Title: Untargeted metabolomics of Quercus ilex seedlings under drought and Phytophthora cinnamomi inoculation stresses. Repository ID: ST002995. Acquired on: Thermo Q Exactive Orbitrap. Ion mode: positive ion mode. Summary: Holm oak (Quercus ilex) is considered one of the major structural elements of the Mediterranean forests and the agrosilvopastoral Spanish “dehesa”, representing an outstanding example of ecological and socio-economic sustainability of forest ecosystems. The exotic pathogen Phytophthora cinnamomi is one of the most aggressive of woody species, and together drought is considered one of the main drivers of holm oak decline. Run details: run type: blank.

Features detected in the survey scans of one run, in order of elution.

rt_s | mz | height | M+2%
721 | 337.2345 | 3.8e5 | -
721 | 123.0994 | 4.1e5 | -
721 | 136.9308 | 3.3e5 | -
721 | 201.0996 | 8.5e5 | -
721 | 133.0291 | 7.5e5 | -
721 | 173.0207 | 3.5e5 | -
722 | 559.3657 | 1.1e6 | -
722 | 114.0397 | 3.6e5 | -
722 | 663.4522 | 1.8e6 | -
722 | 475.4136 | 9.8e5 | -
722 | 736.5412 | 6.9e5 | -
722 | 565.3828 | 6.6e5 | -
722 | 159.9688 | 6.0e5 | -
722 | 107.0489 | 5.0e5 | -
722 | 214.9880 | 4.7e5 | -
722 | 164.1277 | 4.3e5 | -
722 | 122.0809 | 4.0e5 | -
722 | 701.4083 | 1.1e6 | -
722 | 731.4901 | 8.3e5 | -
722 | 118.9820 | 7.5e5 | -
722 | 237.1456 | 6.6e5 | -
722 | 278.8928 | 3.8e5 | -
722 | 139.0543 | 3.4e5 | -
723 | 164.0011 | 3.9e5 | -
723 | 71.9880 | 3.6e5 | -
723 | 149.0169 | 1.5e6 | -
723 | 165.0883 | 4.0e5 | -
723 | 237.0740 | 3.3e5 | -
723 | 91.9798 | 4.3e5 | -
723 | 221.9376 | 3.5e5 | -
723 | 90.0911 | 3.1e5 | -
724 | 302.9361 | 3.8e5 | -
724 | 241.0287 | 5.6e5 | -
724 | 217.0318 | 4.5e5 | -
724 | 89.9608 | 3.3e5 | -
724 | 131.1622 | 3.0e5 | -
724 | 201.1172 | 9.8e5 | -
724 | 356.8575 | 4.2e5 | -
724 | 201.0990 | 8.5e5 | -
724 | 159.9688 | 6.3e5 | -
724 | 153.0519 | 4.9e5 | -
724 | 554.4616 | 4.4e5 | -
724 | 128.0190 | 3.6e5 | -
725 | 128.1431 | 3.9e5 | -
725 | 219.1739 | 2.9e5 | -
725 | 249.0642 | 3.8e5 | -
725 | 502.8388 | 4.6e5 | -
725 | 634.8749 | 4.2e5 | -
725 | 346.9569 | 4.0e5 | -
725 | 227.0885 | 3.7e5 | -
726 | 628.8580 | 7.3e5 | -
726 | 133.0391 | 7.1e5 | -
726 | 143.0676 | 4.3e5 | -
726 | 267.1563 | 4.1e5 | -
726 | 403.1906 | 3.9e5 | -
726 | 504.8666 | 3.7e5 | -
726 | 139.0543 | 3.5e5 | -
726 | 331.1583 | 3.2e5 | -
726 | 112.0755 | 7.2e5 | -
726 | 104.1067 | 3.8e5 | -
727 | 253.1405 | 6.5e5 | -
727 | 508.8560 | 5.0e5 | -
727 | 230.8893 | 4.2e5 | -
727 | 74.0680 | 3.7e5 | -
727 | 200.9735 | 3.6e5 | -
727 | 293.9341 | 3.6e5 | -
727 | 487.3593 | 3.6e5 | -
727 | 202.9457 | 3.2e5 | -
727 | 193.1308 | 3.9e5 | -
727 | 310.8596 | 3.5e5 | -
727 | 193.0083 | 3.0e5 | -
728 | 159.0155 | 9.6e5 | -
728 | 927.6916 | 5.5e5 | -
728 | 161.0562 | 4.0e5 | -
728 | 253.1769 | 3.8e5 | -
728 | 185.9583 | 3.0e5 | -
728 | 440.8684 | 7.7e5 | -
728 | 241.1041 | 3.5e5 | -
728 | 301.1589 | 3.1e5 | -
729 | 133.0395 | 8.5e5 | -
729 | 217.0680 | 5.2e5 | -
729 | 167.9878 | 4.4e5 | -
729 | 207.0987 | 3.5e5 | -
729 | 173.9610 | 4.5e5 | -
729 | 167.0676 | 3.9e5 | -
729 | 504.8663 | 4.3e5 | -
729 | 167.9823 | 3.9e5 | -
729 | 236.9828 | 3.5e5 | -
730 | 171.0624 | 5.3e5 | -
730 | 164.0011 | 4.6e5 | -
730 | 124.9721 | 4.5e5 | -
730 | 128.0679 | 3.2e5 | -
730 | 340.9313 | 5.1e5 | -
730 | 164.9907 | 4.3e5 | -
730 | 197.0060 | 5.5e5 | -
730 | 696.8452 | 4.3e5 | -
730 | 171.1487 | 3.3e5 | -
730 | 204.9567 | 1.2e6 | -
730 | 251.1249 | 4.2e5 | -
730 | 113.0958 | 4.2e5 | -
